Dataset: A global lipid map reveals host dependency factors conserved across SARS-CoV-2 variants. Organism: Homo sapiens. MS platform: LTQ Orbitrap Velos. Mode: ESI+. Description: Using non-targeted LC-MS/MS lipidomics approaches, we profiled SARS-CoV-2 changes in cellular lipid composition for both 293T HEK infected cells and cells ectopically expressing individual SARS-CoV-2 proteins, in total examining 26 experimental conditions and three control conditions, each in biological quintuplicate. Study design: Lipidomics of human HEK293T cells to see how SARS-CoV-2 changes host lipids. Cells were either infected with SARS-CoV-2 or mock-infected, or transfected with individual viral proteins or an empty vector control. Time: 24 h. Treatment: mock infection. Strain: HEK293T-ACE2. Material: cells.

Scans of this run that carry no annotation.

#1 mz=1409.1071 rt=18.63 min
703.5547:55 704.5979:3 706.5064:76 717.5043:3 720.5042:9 886.7513:2 887.7075:2 889.4497:100 890.2295:3

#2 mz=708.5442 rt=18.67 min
184.0739:100 185.0775:25 186.0783:10

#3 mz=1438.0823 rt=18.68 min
703.4783:6 704.6573:12 705.8212:16 706.5857:79 720.6058:11 731.4279:6 732.5719:100 733.6284:17 734.6604:11 746.5917:15 747.7120:2 889.6099:5 915.0009:3 915.7262:14 916.6711:20 917.5955:19 918.6383:4 1379.0016:4

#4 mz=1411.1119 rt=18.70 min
704.6991:5 706.5220:100 707.5615:34 708.5499:4 709.5961:2 720.5239:14 721.5983:5 889.5408:8 890.6715:7 891.6240:6 892.6752:5

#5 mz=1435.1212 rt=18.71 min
685.5242:3 702.9664:7 703.5958:48 717.6278:3 731.9745:10 732.5997:68 746.5959:9 914.3375:8 915.5719:100

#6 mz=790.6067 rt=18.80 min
184.0584:100 496.4394:2 506.4100:6 524.5699:8 591.6068:4 604.6203:3 605.6538:3 610.5958:4 628.6758:3 649.5048:60 650.1469:2 772.8271:11

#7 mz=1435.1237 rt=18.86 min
702.0820:3 702.7389:18 703.6196:53 716.7191:2 717.6659:3 732.5620:94 733.5524:5 746.5806:8 886.6859:2 914.4465:12 915.6084:100

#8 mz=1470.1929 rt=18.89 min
720.6798:2 732.5354:86 733.6223:11 734.6244:17 735.6128:20 736.6481:12 737.7980:14 738.6810:55 746.5701:9 748.6566:3 749.6166:3 752.6551:2 914.2008:6 915.5355:100 916.3994:5

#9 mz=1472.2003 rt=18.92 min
721.7738:2 732.5308:68 733.5732:73 734.5758:14 737.8400:7 738.6748:48 739.6443:51 740.6322:9 746.5518:9 747.5922:10 748.6499:2 752.5296:3 753.6554:3 914.0944:2 915.5424:85 916.6154:100 917.6104:20 1412.1650:2

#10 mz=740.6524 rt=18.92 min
184.0058:100 184.9840:23 186.0673:6 599.4397:6 721.6262:12 722.6612:7

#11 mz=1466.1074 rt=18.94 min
731.9185:11 732.6401:92 733.5806:100 734.5753:16 746.5482:14 747.5981:15 748.5335:2 915.7405:5 916.6405:6 1405.8787:5

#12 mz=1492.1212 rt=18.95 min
732.5851:91 733.5767:90 734.5783:15 746.5858:14 747.5970:14 748.6062:2 758.6001:92 759.5726:100 760.5331:23 772.5658:14 773.6151:16 774.6119:2 915.6572:4 916.5957:6 941.6865:5 942.6951:6 1431.1624:2 1432.1168:7 1433.0142:3

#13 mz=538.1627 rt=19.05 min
281.0236:14 282.0480:7 283.0278:18 505.0187:47 519.3354:4 521.0275:100

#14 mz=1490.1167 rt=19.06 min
731.9321:12 732.5858:79 746.6920:12 758.5104:100 759.5180:3 772.5552:14 915.7366:6 941.5082:6 1430.8871:6

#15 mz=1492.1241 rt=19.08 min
731.4468:5 732.6261:89 733.6198:91 734.6320:13 746.5819:13 747.6243:12 748.6064:2 758.6078:96 759.6236:100 760.5979:17 772.5891:17 773.6586:15 774.7668:3 915.8086:5 916.6803:5 941.6360:5 942.6088:6 1431.3323:3 1432.1398:8 1433.1388:4

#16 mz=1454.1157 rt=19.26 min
720.5840:100 721.6083:91 722.6003:17 731.9659:9 732.5891:76 733.5672:97 734.6111:32 735.5917:12 736.6219:2 746.5655:14 747.5925:14 748.6772:3 903.4271:4 904.6740:7 915.5803:6 916.5746:8 1393.4603:2 1394.1096:8 1395.0245:4

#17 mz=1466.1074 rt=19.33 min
720.5396:12 732.5378:100 733.5713:95 734.6591:21 745.8854:3 746.6136:24 747.6178:13 748.6072:2 760.4983:4 915.7986:6 916.6616:5 1406.0048:7 1407.0701:2

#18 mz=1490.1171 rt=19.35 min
730.9188:2 732.5526:92 746.6376:13 758.5339:100 772.5452:15 915.7104:5 941.6561:5 1431.0292:5

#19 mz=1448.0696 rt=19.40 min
690.6340:43 704.5882:10 712.3002:3 713.5614:3 728.5340:3 732.4865:3 747.0861:4 757.6683:4 758.5828:100 759.4167:2 772.7460:4 782.2797:2 862.7926:3 923.7384:2 1352.2902:3 1386.1433:3

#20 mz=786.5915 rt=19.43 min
184.0319:100 185.0249:30 186.0372:11

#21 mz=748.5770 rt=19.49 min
184.0234:100 185.0485:20 186.0359:3 359.2547:6 390.2765:21 730.6371:4

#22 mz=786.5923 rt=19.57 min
184.0222:100 185.0211:31 185.9995:11

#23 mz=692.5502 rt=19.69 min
184.0740:100 185.0776:25 186.0784:11 692.5543:5

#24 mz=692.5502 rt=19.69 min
184.0414:100 185.0340:26 186.0461:10 450.3489:2 451.3382:5 452.3730:2 551.6055:6

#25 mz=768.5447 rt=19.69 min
95.0857:2 146.9823:23 184.0740:100 185.0774:3 339.2909:5 340.2939:6 341.2975:3 563.5046:10 585.4868:18 626.5218:3 627.5277:20 709.4794:7 768.5513:3

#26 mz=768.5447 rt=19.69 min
184.0323:6 585.5371:4 625.5769:9 626.7093:18 627.5839:100 708.9301:4 709.5539:17

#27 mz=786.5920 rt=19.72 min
184.0740:100 185.0776:24 186.0784:10

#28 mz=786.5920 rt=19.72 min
184.0174:100 185.0202:29 186.0544:10 768.8268:2

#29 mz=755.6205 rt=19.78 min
184.0152:100 185.0121:25 186.0180:10 696.4471:2

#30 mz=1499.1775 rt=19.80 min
746.5242:100 747.5980:4 751.9879:2 752.8479:18 753.6572:84 760.5421:14 766.8052:3 767.6968:13 928.9894:2 929.6758:5 936.6641:5 1440.1830:4

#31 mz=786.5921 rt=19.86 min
184.0444:100 185.0285:28 186.0246:12 727.3572:5

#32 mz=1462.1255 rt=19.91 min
716.5389:97 730.5466:14 745.2150:2 746.5683:100 760.6117:16 899.5588:6 929.6604:7 1403.0317:4

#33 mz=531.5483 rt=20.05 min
151.1483:7 160.9251:4 173.1906:4 178.1188:3 184.0720:4 231.9999:3 242.2468:6 259.3126:14 264.9091:4 271.3135:100 289.3237:17 341.9307:4 483.4386:4

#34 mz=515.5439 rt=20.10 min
243.2520:3 259.3136:7 260.3170:13 261.3206:7 271.3138:53 272.3172:100 273.3205:58 289.3242:11 290.3279:23 291.3310:15 497.5355:5 515.5468:9

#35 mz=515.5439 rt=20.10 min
242.2172:3 243.2393:4 260.3222:2 271.3239:55 272.3292:97 273.3255:51 289.2965:6 290.3311:12 291.3065:4 485.5620:20 496.8000:24 497.5759:100

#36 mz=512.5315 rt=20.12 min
242.2485:2 258.3071:11 270.3071:100 288.3178:21 494.5213:4 512.5324:10

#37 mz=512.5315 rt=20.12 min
242.2454:4 258.3076:2 270.3034:100 288.2839:9 482.5094:13 494.4788:58

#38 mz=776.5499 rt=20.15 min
184.0278:3 185.1154:2 293.3116:2 385.2970:20 386.2823:34 387.3028:27 390.2843:72 391.3126:100 392.2999:45 635.6675:3 717.6837:2 733.6028:3 758.5377:29

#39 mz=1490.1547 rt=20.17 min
718.5271:100 719.5941:24 732.6282:8 733.7035:3 744.6062:3 771.7550:6 772.6146:65 773.5983:23 786.5739:14 787.6059:5 901.5563:2 955.6423:8 956.6033:3 1431.0599:6 1432.0640:4

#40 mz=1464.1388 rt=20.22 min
716.6732:13 717.7690:23 718.6227:100 719.5945:14 720.6331:3 730.6942:2 732.0649:4 732.6786:8 744.5846:14 745.7366:28 746.6190:71 747.5941:13 748.6980:2 759.7832:4 760.6517:14 761.6393:2 901.6584:4 929.4940:11 1404.1886:2 1405.0504:6

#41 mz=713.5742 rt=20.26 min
570.6171:12 571.7525:23 572.6010:100

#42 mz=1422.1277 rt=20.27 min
570.5396:100 571.5252:3 704.5786:21 705.5686:4 710.2462:8 711.4364:60 716.6006:3 717.6582:5 718.6217:31 732.7776:3 887.7006:2

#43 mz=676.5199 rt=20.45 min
95.0855:2 97.1013:3 111.1171:2 121.1012:3 184.0723:2 238.2249:3 266.2858:5 267.2882:6 268.2918:2 311.2592:61 312.2626:100 313.2653:57 364.2619:8 365.2661:14 366.2679:7 535.5100:7

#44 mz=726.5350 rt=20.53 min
267.3156:3 361.3094:20 362.3022:35 363.3350:21 364.2899:76 365.2853:100 366.2913:41 585.5329:3 707.5375:19 708.5882:28

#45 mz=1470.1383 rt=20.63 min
734.6151:100 735.6005:94 736.5662:16 748.5958:14 749.6348:16 750.7096:3 917.5416:6 918.6462:6 1410.1158:4

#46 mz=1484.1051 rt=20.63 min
478.4509:5 704.6113:2 734.5269:96 735.6982:100 737.8052:11 738.7500:7 740.6100:2 745.7451:10 747.3707:13 748.6841:11 749.6652:18 750.6885:7 751.4692:7 768.4524:3 782.0582:3 918.1102:2 934.7739:18 1112.3892:3 1113.7346:4 1117.2969:5 1118.4513:46 1119.2991:12

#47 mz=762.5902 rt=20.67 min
184.0189:100 185.0327:24 186.0495:9 378.2115:11 385.3448:4 744.5934:2

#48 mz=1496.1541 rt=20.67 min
734.6113:96 735.6394:90 736.6136:15 748.6271:15 749.6534:11 759.2719:2 760.6563:98 761.6528:100 762.6284:19 774.6229:15 775.6638:15 776.6711:2 917.6471:6 918.6597:6 943.6687:5 944.6904:8 1435.4454:3 1436.1691:8 1437.1552:3

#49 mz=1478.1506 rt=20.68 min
717.7429:5 718.5974:9 734.5289:61 735.5762:5 742.6813:6 744.5059:100 748.5422:12 758.5907:13 760.5591:10 761.6995:2 917.5612:9 927.4824:3 943.4851:2 1419.2051:4

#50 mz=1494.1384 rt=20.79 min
731.8018:3 732.7748:10 733.8051:19 734.6304:90 735.5916:26 748.4620:14 749.6108:3 759.4954:5 760.5760:100 761.6104:40 762.5849:12 763.6628:6 774.5813:16 775.6865:6 819.7833:2 917.6865:5 943.5543:11 944.6136:14 945.6818:16 946.6656:10 1435.1133:5 1436.1964:4

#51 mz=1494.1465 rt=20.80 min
731.5824:22 732.6309:34 733.7004:27 734.6917:54 745.6299:3 746.7477:3 748.7356:6 760.5643:100 761.6233:49 762.7047:30 763.6641:4 774.6125:14 775.7579:5 776.7139:5 915.6876:2 917.7892:3 943.1471:10 943.8690:30 944.7244:50 945.6567:52 946.7477:7 1435.1423:4

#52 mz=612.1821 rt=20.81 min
91.0575:6 149.0453:20 221.0850:24 222.0851:6 223.0818:10 239.0956:18 240.0968:6 241.0925:9 281.0516:12 283.0497:9 285.0104:19 286.0110:8 287.0078:17 299.0626:17 300.0635:7 301.0603:15 355.0710:58 356.0714:39 357.0688:100 402.9831:14 417.0356:13 420.9941:9

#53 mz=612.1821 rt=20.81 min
221.0983:5 223.1157:4 267.1022:2 269.1089:2 280.9656:3 282.0504:3 283.1619:5 355.1034:61 356.1059:39 357.0833:100 371.3024:3 372.1221:4 373.0733:5 417.1169:3 579.2244:6

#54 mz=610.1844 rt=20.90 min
91.0576:3 149.0455:13 167.0563:4 221.0853:23 225.0437:2 239.0961:15 267.0000:5 281.0521:10 285.0110:21 299.0631:20 344.9784:4 355.0716:100 400.9865:11 415.0388:10 418.9968:7 489.0582:3

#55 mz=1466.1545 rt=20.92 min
705.8942:10 706.6201:100 707.5874:28 720.6284:10 721.7500:2 760.5493:71 761.5932:19 774.6035:15 775.6734:4 889.6722:3 943.5745:11 944.7190:3 1407.0754:4 1408.1898:4

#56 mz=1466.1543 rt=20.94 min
706.5374:100 720.5247:8 759.7626:6 760.5933:63 761.3738:2 774.6161:12 889.6422:3 943.5906:12 1406.3317:2 1407.2386:4

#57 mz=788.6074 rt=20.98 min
184.0688:100 185.0618:26 186.0482:11

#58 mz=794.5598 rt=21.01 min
184.0441:18 651.6180:8 652.7352:16 653.6137:100

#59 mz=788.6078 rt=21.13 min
184.0248:100 185.0211:27 186.0256:10

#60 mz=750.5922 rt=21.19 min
184.0717:100 185.0739:21 186.0612:5 359.2517:13 391.7001:3 392.3298:42 732.5678:7
